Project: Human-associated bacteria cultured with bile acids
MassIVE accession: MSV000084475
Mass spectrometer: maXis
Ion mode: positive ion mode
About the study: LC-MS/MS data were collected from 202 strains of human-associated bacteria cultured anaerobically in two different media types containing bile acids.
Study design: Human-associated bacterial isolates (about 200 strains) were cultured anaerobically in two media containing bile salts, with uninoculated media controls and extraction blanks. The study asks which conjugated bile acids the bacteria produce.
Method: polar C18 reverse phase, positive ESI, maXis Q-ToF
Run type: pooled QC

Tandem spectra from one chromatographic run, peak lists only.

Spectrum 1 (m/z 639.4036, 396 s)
# 质荷比 | 相对强度
639.411 | 999
637.318 | 146
270.288 | 129
636.448 | 121
226.957 | 104
311.299 | 104
261.096 | 102
200.953 | 91
232.909 | 89
158.966 | 87
625.376 | 87
237.148 | 85
253.095 | 81
469.252 | 78

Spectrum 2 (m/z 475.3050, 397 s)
# 质荷比 | 相对强度
473.341 | 999
200.952 | 301
475.311 | 178
415.338 | 132
135.000 | 128
167.084 | 116
456.386 | 113
343.134 | 108
268.935 | 106
208.916 | 96
420.241 | 96
133.067 | 91
407.276 | 91
472.762 | 89

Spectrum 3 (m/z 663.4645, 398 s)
# 质荷比 | 相对强度
663.465 | 999
252.868 | 82
128.961 | 81
227.954 | 70
226.952 | 69
381.151 | 56
167.061 | 51
320.865 | 51
405.000 | 51
475.386 | 49
495.255 | 49
190.940 | 46
226.050 | 46
326.059 | 46

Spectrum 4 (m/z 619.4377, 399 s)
# 质荷比 | 相对强度
619.437 | 999
540.008 | 883
393.971 | 320
455.988 | 315
477.987 | 278
331.952 | 213
415.968 | 182
558.018 | 182
475.994 | 129
226.956 | 106
540.999 | 104
351.958 | 97
391.969 | 93
457.990 | 80

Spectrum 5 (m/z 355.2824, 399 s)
# 质荷比 | 相对强度
355.281 | 999
115.058 | 300
133.068 | 165
87.001 | 145
119.057 | 123
85.101 | 98
151.058 | 98
227.178 | 98
297.070 | 98
310.165 | 98
158.120 | 96
187.114 | 96
101.044 | 93
96.997 | 76

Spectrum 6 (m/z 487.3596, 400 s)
# 质荷比 | 相对强度
487.359 | 999
283.262 | 103
311.292 | 46
80.947 | 31
256.262 | 27
485.485 | 25
90.976 | 25
246.237 | 25
284.816 | 24
228.234 | 23
345.240 | 22
485.351 | 22
367.364 | 22
484.466 | 21

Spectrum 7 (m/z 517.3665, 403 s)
# 质荷比 | 相对强度
517.372 | 999
257.267 | 140
128.956 | 94
200.956 | 82
335.929 | 68
389.253 | 59
242.933 | 53
451.205 | 51
310.837 | 50
135.002 | 49
285.844 | 49
333.149 | 48
225.050 | 46
295.162 | 45

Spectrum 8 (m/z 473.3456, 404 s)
# 质荷比 | 相对强度
473.343 | 999
200.950 | 397
471.343 | 113
199.000 | 105
459.349 | 105
191.068 | 100
203.072 | 96
184.886 | 94
111.081 | 85
184.071 | 85
315.151 | 83
348.110 | 74
243.117 | 70
268.857 | 70

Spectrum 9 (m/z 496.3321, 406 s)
# 质荷比 | 相对强度
496.333 | 999
226.950 | 991
158.965 | 656
90.976 | 450
139.074 | 126
494.572 | 106
493.240 | 98
298.145 | 86
312.829 | 84
135.078 | 82
250.248 | 82
184.887 | 75
226.874 | 75
282.900 | 73

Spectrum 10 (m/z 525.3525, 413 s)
# 质荷比 | 相对强度
525.349 | 999
522.599 | 546
522.502 | 144
252.877 | 133
523.268 | 115
320.861 | 113
423.696 | 103
523.584 | 94
253.876 | 92
387.132 | 92
389.154 | 92
277.105 | 90
245.014 | 86
397.188 | 84

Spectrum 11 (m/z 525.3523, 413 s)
# 质荷比 | 相对强度
525.353 | 999
523.601 | 361
522.596 | 322
184.887 | 239
522.514 | 184
523.281 | 161
283.260 | 156
494.269 | 153
320.863 | 138
266.805 | 130
324.865 | 127
490.269 | 125
480.994 | 114
211.099 | 104

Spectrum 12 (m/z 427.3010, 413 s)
# 质荷比 | 相对强度
90.977 | 999
427.304 | 840
158.965 | 176
184.887 | 111
409.371 | 101
121.024 | 99
255.257 | 96
415.959 | 96
171.016 | 80
226.953 | 74
302.292 | 70
311.290 | 62
386.182 | 54
289.123 | 50

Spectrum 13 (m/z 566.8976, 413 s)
# 质荷比 | 相对强度
226.950 | 999
158.965 | 679
90.977 | 368
159.967 | 166
184.892 | 134
294.863 | 132
564.610 | 120
227.953 | 115
311.294 | 107
216.916 | 94
150.106 | 92
312.337 | 89
355.278 | 87
362.918 | 87

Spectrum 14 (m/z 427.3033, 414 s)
# 质荷比 | 相对强度
427.300 | 999
158.964 | 779
90.977 | 446
226.952 | 217
127.113 | 107
169.042 | 94
188.931 | 81
136.030 | 79
222.978 | 72
91.055 | 69
147.001 | 62
195.062 | 62
282.286 | 59
137.092 | 58

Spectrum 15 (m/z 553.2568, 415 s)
# 质荷比 | 相对强度
553.253 | 999
550.631 | 790
551.630 | 502
419.193 | 69
216.923 | 63
551.375 | 62
436.979 | 60
119.085 | 59
158.964 | 59
466.367 | 52
516.282 | 51
321.108 | 45
298.346 | 43
551.316 | 42

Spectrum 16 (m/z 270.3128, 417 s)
# 质荷比 | 相对强度
270.316 | 999
186.223 | 490
184.203 | 74
102.129 | 73
132.990 | 66
187.203 | 66
188.111 | 65
228.133 | 60
172.071 | 56
187.226 | 56
100.077 | 52
268.093 | 51
184.893 | 44
268.260 | 33

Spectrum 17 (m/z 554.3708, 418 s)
# 质荷比 | 相对强度
554.372 | 999
551.635 | 766
226.950 | 283
216.920 | 217
552.637 | 148
486.116 | 89
279.126 | 78
485.130 | 78
522.764 | 75
211.036 | 72
284.812 | 68
165.097 | 63
131.072 | 61
137.091 | 60

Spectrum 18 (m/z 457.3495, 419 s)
# 质荷比 | 相对强度
457.346 | 999
184.889 | 309
455.278 | 174
455.329 | 162
315.158 | 129
209.181 | 102
239.120 | 102
95.011 | 96
193.140 | 96
185.135 | 91
137.079 | 89
437.182 | 89
415.279 | 85
121.061 | 80

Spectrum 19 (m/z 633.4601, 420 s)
# 质荷比 | 相对强度
226.951 | 999
633.458 | 712
158.962 | 366
90.977 | 309
200.952 | 197
294.859 | 119
362.930 | 73
384.197 | 70
430.528 | 70
429.000 | 63
331.092 | 60
378.828 | 60
631.438 | 58
296.869 | 53

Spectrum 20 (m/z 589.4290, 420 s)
# 质荷比 | 相对强度
589.430 | 999
320.859 | 125
587.559 | 85
252.884 | 84
452.962 | 54
90.978 | 51
587.456 | 44
451.146 | 40
557.344 | 39
337.160 | 37
581.384 | 37
586.439 | 37
418.262 | 35
135.035 | 32

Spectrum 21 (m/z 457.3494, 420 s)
# 质荷比 | 相对强度
457.349 | 999
184.888 | 130
455.281 | 63
182.874 | 59
207.132 | 55
199.075 | 54
253.195 | 51
439.415 | 41
225.124 | 40
251.148 | 40
325.101 | 40
140.972 | 38
283.192 | 38
284.290 | 38

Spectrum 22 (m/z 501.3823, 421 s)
# 质荷比 | 相对强度
501.381 | 999
90.978 | 620
158.967 | 349
226.953 | 341
435.235 | 182
252.880 | 96
184.889 | 89
453.264 | 70
185.893 | 52
499.366 | 39
340.882 | 33
437.205 | 33
160.972 | 33
436.261 | 33

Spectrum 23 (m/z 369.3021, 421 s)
# 质荷比 | 相对强度
369.302 | 999
184.895 | 125
123.080 | 77
224.145 | 69
299.070 | 67
282.282 | 65
299.142 | 58
268.984 | 51
207.139 | 48
133.085 | 36
